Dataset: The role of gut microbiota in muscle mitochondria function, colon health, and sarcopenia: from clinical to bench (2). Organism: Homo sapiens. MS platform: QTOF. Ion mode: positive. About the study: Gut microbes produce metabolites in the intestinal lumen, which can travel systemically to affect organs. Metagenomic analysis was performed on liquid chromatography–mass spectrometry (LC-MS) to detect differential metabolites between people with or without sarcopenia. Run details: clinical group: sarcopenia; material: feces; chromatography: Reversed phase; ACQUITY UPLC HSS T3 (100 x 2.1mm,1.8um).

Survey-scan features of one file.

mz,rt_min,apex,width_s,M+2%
175.144,0.84,4.2e3,3,-
155.082,0.84,2.6e3,2,-
230.187,0.85,3.4e4,2,-
130.087,0.85,2.1e4,2,-
84.081,0.85,9.0e3,3,-
229.155,0.85,2.0e3,2,-
245.186,0.86,3.4e3,2,-
279.084,0.86,4.1e4,2,6
353.121,0.86,1.6e4,2,-
337.147,0.86,6.4e3,2,-
263.110,0.87,1.5e4,2,-
239.026,0.89,9.1e4,4,15
161.012,0.89,2.4e4,4,12
381.037,0.89,1.1e4,2,34
397.015,0.89,6.0e3,3,23
319.001,0.89,4.4e3,3,18
303.023,0.89,3.4e3,3,31
145.988,0.89,2.5e3,5,20
145.170,0.90,1.0e5,3,-
255.004,0.90,9.0e4,5,5
176.989,0.90,5.4e4,5,3
86.097,0.90,2.7e4,3,-
90.007,0.90,1.2e4,6,-
98.975,0.90,1.0e4,7,-
129.013,0.90,8.5e3,6,-
82.494,0.90,4.6e3,6,-
121.501,0.90,4.3e3,5,-
91.005,0.90,2.7e3,6,-
258.993,0.90,2.6e3,5,-
130.012,0.90,2.6e3,6,-
334.978,0.90,2.3e3,3,-
188.176,0.91,1.9e4,4,-
287.244,0.92,9.9e3,3,-
101.004,0.92,4.5e3,14,-
202.191,0.92,3.9e3,3,-
102.092,0.94,4.0e3,3,-
143.118,0.95,1.2e4,2,-
58.988,0.95,3.0e3,13,-
132.138,0.95,2.8e3,3,-
257.977,0.95,2.2e3,8,-
161.129,0.96,2.5e4,2,-
146.118,0.96,1.6e4,3,-
72.081,0.96,1.4e4,3,-
97.995,0.96,1.2e4,12,-
84.081,0.96,9.1e3,4,-
137.002,0.96,4.3e3,12,-
144.102,0.96,4.2e3,2,-
246.181,0.96,3.7e3,4,-
90.483,0.96,3.3e3,13,-
126.091,0.96,2.3e3,3,-
165.131,0.96,4.7e3,3,-
118.086,0.96,3.3e3,3,-
130.087,0.97,4.2e3,7,-
132.102,0.98,3.4e3,3,-
160.134,0.99,5.5e5,3,-
101.060,0.99,7.0e3,3,-
154.097,0.99,2.1e3,4,-
79.022,1.00,4.3e5,12,3
251.975,1.00,7.1e3,7,-
192.962,1.00,3.5e3,8,-
122.072,1.00,3.2e3,4,-
63.999,1.00,3.2e3,12,-
146.154,1.01,2.3e4,2,-
265.112,1.01,3.2e3,4,-
179.147,1.01,1.7e4,2,-
86.097,1.03,9.1e4,3,-
157.134,1.03,5.4e3,2,-
149.107,1.03,4.2e3,3,-
175.144,1.04,1.5e4,3,-
145.134,1.04,7.0e3,3,-
139.050,1.07,6.5e3,3,-
187.180,1.08,1.7e4,3,-
168.113,1.09,4.8e3,5,-
230.187,1.10,1.3e5,3,-
100.076,1.10,2.5e3,3,-
189.124,1.11,2.4e3,4,-
124.039,1.12,2.8e4,2,-
245.186,1.12,1.4e4,2,-
204.134,1.12,7.9e3,2,-
150.058,1.12,6.3e3,3,69
112.050,1.12,3.1e3,3,-
70.065,1.12,2.8e3,3,-
133.032,1.12,2.3e3,3,-
219.134,1.12,2.1e3,3,-
104.053,1.12,2.1e3,2,-
155.082,1.12,2.1e3,3,-
137.046,1.13,5.4e4,3,-
182.082,1.13,1.2e4,3,-
136.062,1.13,7.7e3,2,-
136.075,1.13,4.1e3,3,-
279.084,1.13,3.9e3,3,-
165.054,1.13,3.3e3,3,-
263.110,1.14,1.8e4,2,-
175.144,1.14,1.1e4,3,-
165.131,1.14,5.5e3,22,-
145.134,1.14,3.9e3,3,-
69.070,1.14,3.2e3,3,-
159.028,1.14,2.8e3,3,-
258.181,1.14,2.2e3,4,-
353.120,1.15,8.2e3,4,8
337.147,1.16,8.1e4,3,1
251.974,1.16,3.3e3,4,-
153.035,1.17,2.2e4,2,-
125.040,1.17,7.5e3,3,-
97.045,1.17,3.6e3,3,-
170.061,1.17,3.1e3,3,-
315.165,1.17,2.8e3,4,-
142.123,1.19,3.5e3,5,-
86.097,1.20,2.1e5,4,-
132.102,1.20,1.8e5,3,-
159.150,1.20,4.8e4,4,-
187.108,1.20,2.0e3,3,-
230.070,1.20,5.1e3,4,-
233.149,1.21,4.3e3,3,-
229.154,1.23,1.1e4,3,-
142.098,1.24,7.3e3,4,-
240.087,1.25,3.1e3,4,-
161.008,1.25,3.0e3,5,-
166.073,1.25,2.6e3,4,-
178.090,1.25,4.4e3,3,-
174.124,1.25,3.0e3,5,-
169.097,1.26,6.0e3,3,-
217.155,1.26,2.9e3,5,-
189.160,1.27,1.3e4,4,-
171.149,1.27,4.9e3,4,-
196.097,1.27,3.1e3,5,-
183.076,1.27,2.5e3,6,-
189.043,1.29,6.2e3,3,7
137.046,1.30,7.0e3,4,-
411.183,1.30,7.9e3,10,-
264.109,1.30,6.6e3,4,-
152.057,1.31,2.3e3,4,-
185.092,1.32,3.0e3,5,-
244.202,1.33,7.1e3,5,-
245.100,1.33,3.6e3,5,-
229.118,1.40,2.2e3,5,-
137.046,1.44,1.4e4,5,-
217.155,1.44,4.4e3,7,-
126.091,1.45,3.7e3,5,-
203.139,1.45,1.8e4,5,-
185.129,1.45,1.4e4,5,-
225.121,1.45,1.1e4,4,-
259.201,1.45,2.1e3,6,-
150.077,1.48,2.3e3,5,-
434.189,1.49,6.1e4,5,5
182.129,1.50,5.4e3,5,-
152.057,1.50,7.0e3,5,-
124.024,1.54,2.8e3,76,-
190.945,1.55,2.2e3,5,-
245.161,1.58,5.6e3,5,-
219.134,1.59,2.0e3,6,-
335.110,1.60,2.9e3,7,12
322.176,1.61,4.2e3,6,-
314.181,1.62,8.4e3,6,-
143.070,1.62,4.3e3,6,-
72.938,1.63,4.0e3,68,-
172.977,1.64,2.1e3,60,-
98.976,1.65,5.5e4,124,-
481.188,1.65,3.6e3,6,-
214.988,1.65,3.0e3,63,-
199.108,1.65,2.4e3,5,-
173.961,1.66,1.2e4,63,-
114.948,1.66,9.5e3,64,-
140.002,1.66,6.2e3,154,-
155.974,1.66,5.7e3,94,-
260.160,1.66,2.1e3,7,-
299.170,1.69,3.1e3,5,-
321.152,1.70,1.8e4,4,3
150.055,1.70,3.2e3,4,-
268.104,1.70,6.6e4,3,1
136.062,1.70,1.0e4,4,4
203.139,1.70,5.9e3,5,-
152.986,1.71,2.2e3,5,-
170.996,1.72,5.4e3,5,-
132.102,1.72,2.8e3,7,-
245.982,1.72,2.6e3,5,-
189.124,1.74,4.2e3,5,-
147.047,1.74,4.4e3,4,-
157.018,1.74,4.3e3,104,-
233.149,1.74,3.9e3,5,-
173.165,1.79,8.7e4,4,-
86.097,1.79,8.2e3,5,-
156.139,1.79,3.4e3,4,-
252.109,1.79,1.1e4,3,-
107.049,1.80,3.4e3,4,-
120.081,1.81,1.8e5,4,-
166.087,1.81,1.4e5,4,-
103.054,1.81,1.5e4,4,-
131.049,1.81,5.6e3,4,-
264.054,1.81,3.9e3,4,-
77.039,1.81,3.9e3,4,-
149.060,1.81,2.3e3,4,-
462.233,1.82,7.3e3,3,-
319.137,1.84,8.4e4,4,1
335.110,1.84,4.3e3,5,9
143.070,1.84,3.8e3,4,-
314.181,1.85,6.0e3,3,-
158.997,1.85,4.0e3,102,-
188.128,1.86,2.1e3,4,-
127.050,1.87,2.9e3,3,-
181.097,1.88,1.8e4,4,-
169.097,1.88,9.7e3,4,-
198.100,1.88,5.5e3,4,-
168.090,1.88,3.8e3,4,-
153.066,1.88,3.6e3,4,-
309.180,1.88,3.6e3,4,-
183.076,1.88,3.0e3,5,-
215.102,1.88,2.5e3,3,-
261.144,1.89,2.6e3,4,-
229.082,1.89,2.0e3,5,-
255.098,1.90,5.7e3,14,-
231.084,1.90,2.4e3,4,-
154.050,1.90,2.3e3,5,-
100.076,1.96,1.9e5,4,-
122.057,1.96,5.4e3,4,-
198.044,1.96,4.1e3,4,-
217.155,1.98,9.5e3,3,-
199.144,1.98,7.1e3,3,-
239.136,1.98,7.1e3,3,-
280.129,2.00,3.2e3,3,-
481.188,2.00,3.0e3,5,-
231.170,2.01,7.0e3,4,-
195.122,2.02,3.7e3,3,-
217.105,2.03,6.6e3,3,-
182.079,2.03,6.1e3,3,-
160.097,2.03,2.5e3,3,-
313.187,2.03,2.1e3,3,-
179.081,2.05,4.9e3,3,-
220.118,2.06,3.5e4,3,1
242.100,2.06,1.7e4,3,-
203.175,2.06,1.2e4,3,-
185.165,2.06,2.9e3,3,-
393.173,2.08,2.9e3,17,-
354.152,2.09,5.0e3,3,11
281.186,2.09,5.0e3,3,-
101.950,2.12,2.6e3,87,-
271.081,2.14,4.4e3,3,-
293.063,2.14,3.5e3,3,-
181.072,2.15,7.2e3,3,-
169.097,2.15,6.7e3,3,-
255.098,2.15,3.6e3,3,-
225.124,2.15,2.2e3,3,-
213.098,2.17,2.6e3,3,-
231.170,2.18,2.1e4,3,-
203.175,2.19,6.3e3,3,-
224.128,2.19,4.9e3,4,-
213.123,2.19,2.1e3,13,-
196.144,2.22,3.7e3,3,-
254.150,2.23,3.9e3,2,-
188.067,2.24,1.1e4,3,-
229.154,2.24,5.2e3,12,-
245.088,2.24,5.0e3,3,-
225.124,2.24,4.0e3,3,-
237.124,2.24,2.8e3,4,-
267.070,2.24,2.6e3,3,-
170.056,2.24,2.5e3,3,-
185.129,2.26,3.4e3,3,-
145.134,2.28,1.4e4,3,-
86.097,2.28,6.1e3,3,-
187.145,2.28,7.0e4,3,-
209.126,2.28,1.9e4,3,-
277.118,2.28,1.4e4,3,-
128.107,2.28,3.8e3,3,-
168.090,2.29,5.5e3,3,-
198.100,2.29,4.3e3,4,-
183.076,2.29,4.1e3,3,-
154.074,2.29,2.1e3,4,-
181.097,2.30,3.1e4,3,-
169.097,2.30,1.7e4,4,-
166.074,2.30,5.5e3,3,-
153.066,2.30,4.4e3,3,-
275.110,2.30,4.1e3,2,-
215.102,2.30,3.8e3,3,-
151.086,2.31,2.5e3,4,-
267.170,2.34,2.7e3,3,-
210.129,2.35,7.5e3,3,-
192.095,2.35,6.4e3,3,-
218.139,2.35,2.0e3,3,-
193.101,2.36,3.4e3,4,14
266.139,2.37,4.8e3,3,-
188.070,2.38,1.2e4,3,-
261.131,2.38,3.8e4,3,1
239.149,2.38,2.2e4,3,2
205.097,2.38,7.6e3,3,-
539.230,2.38,4.7e3,8,-
256.175,2.38,2.5e3,3,-
231.170,2.39,3.2e3,3,-
293.160,2.39,2.1e3,3,-
269.114,2.41,1.7e4,3,-
259.129,2.41,9.4e3,3,-
212.115,2.41,8.8e3,2,-
242.126,2.41,6.6e3,3,-
273.108,2.41,3.2e3,3,-
227.102,2.41,3.0e3,3,-
258.121,2.41,2.3e3,3,-
197.092,2.41,2.3e3,3,-
231.054,2.41,2.0e3,3,-
213.123,2.42,2.0e4,3,-
225.124,2.42,1.1e4,3,-
171.033,2.42,2.2e3,3,-
243.132,2.42,2.1e3,3,-
200.047,2.43,1.1e4,3,24
154.042,2.43,7.6e3,3,31
271.081,2.46,7.9e3,3,-
293.063,2.46,6.3e3,3,-
237.160,2.47,3.2e3,3,-
144.048,2.48,1.9e4,3,3
181.072,2.48,3.1e3,3,-
187.181,2.49,3.5e4,3,-
86.097,2.49,3.0e3,4,-
191.082,2.50,2.3e3,3,-
179.081,2.51,1.0e4,3,-
197.092,2.51,2.9e3,3,-
209.092,2.51,2.8e3,3,-
377.178,2.52,6.5e3,5,-
100.076,2.53,3.9e3,3,-
265.155,2.56,2.3e3,3,-
261.181,2.57,2.5e3,3,-
209.080,2.58,2.7e3,3,-
326.038,2.59,2.2e3,3,-
319.136,2.61,4.2e3,3,-
245.186,2.62,6.5e3,3,-
305.157,2.66,3.6e4,2,1
300.202,2.66,1.9e4,2,-
283.175,2.66,1.4e4,2,-
265.155,2.66,2.9e3,3,-
321.131,2.66,2.8e3,2,-
277.155,2.67,4.9e3,4,-
319.151,2.68,3.8e3,3,-
291.134,2.68,3.0e3,5,-
248.114,2.68,1.8e4,3,-
239.139,2.70,2.5e3,2,-
201.160,2.72,1.4e4,3,-
223.142,2.72,4.3e3,3,-
168.090,2.74,8.1e3,7,-
153.066,2.74,7.1e3,7,-
333.156,2.74,6.0e3,3,-
334.162,2.74,2.6e3,3,-
183.077,2.75,2.5e4,5,-
225.123,2.77,1.0e4,5,-
245.186,2.77,4.3e3,8,-
385.142,2.77,3.2e3,3,-
137.071,2.77,3.1e3,4,-
124.063,2.77,3.1e3,5,-
319.113,2.77,2.5e3,4,-
237.123,2.77,2.3e3,4,-
149.071,2.77,2.0e3,4,-
181.098,2.78,1.5e5,4,-
169.097,2.78,1.2e5,4,-
197.092,2.78,4.6e4,3,-
215.102,2.78,3.7e4,3,1
166.074,2.78,2.3e4,4,-
271.129,2.78,2.3e4,3,-
229.082,2.78,1.6e4,4,-
183.112,2.78,1.5e4,3,-
151.087,2.78,1.5e4,4,-
287.123,2.78,1.4e4,3,-
227.102,2.78,1.3e4,3,-
154.074,2.78,1.1e4,4,-
281.113,2.78,8.4e3,3,-
213.087,2.78,6.8e3,4,-
167.081,2.78,6.6e3,4,-
179.081,2.78,6.4e3,4,-
139.086,2.78,6.2e3,4,-
199.108,2.78,5.8e3,3,-
253.118,2.78,5.8e3,3,-
303.118,2.78,5.8e3,3,-
223.107,2.78,5.3e3,3,-
198.099,2.78,5.0e3,7,-
136.063,2.78,4.7e3,4,-
343.149,2.78,4.6e3,3,15
269.113,2.78,3.8e3,3,-
241.118,2.78,3.7e3,4,-
193.097,2.78,3.2e3,4,-
164.058,2.78,3.2e3,3,-
138.055,2.78,3.1e3,5,-
165.066,2.78,2.8e3,4,-
209.092,2.78,2.5e3,4,-
182.069,2.78,2.0e3,3,-
257.113,2.78,2.9e3,5,-
249.123,2.80,2.7e3,3,-
243.134,2.82,5.4e3,2,-
209.128,2.82,4.4e3,3,-
298.097,2.82,2.1e3,3,-
310.147,2.82,2.0e3,3,-
196.097,2.83,3.9e3,3,-
197.128,2.83,3.2e3,3,-
226.131,2.83,2.3e3,4,-
130.159,2.84,2.0e3,3,-
227.138,2.87,6.0e3,3,-
239.139,2.87,4.8e3,3,-
273.144,2.87,2.9e3,2,-
344.228,2.88,2.6e4,2,-
349.183,2.88,1.8e4,2,2
327.201,2.88,5.6e3,2,-
365.157,2.88,2.3e3,2,-
234.134,2.92,1.5e4,3,-
256.116,2.92,7.6e3,3,-
162.055,2.95,4.2e3,3,-
230.043,2.95,2.2e3,2,-
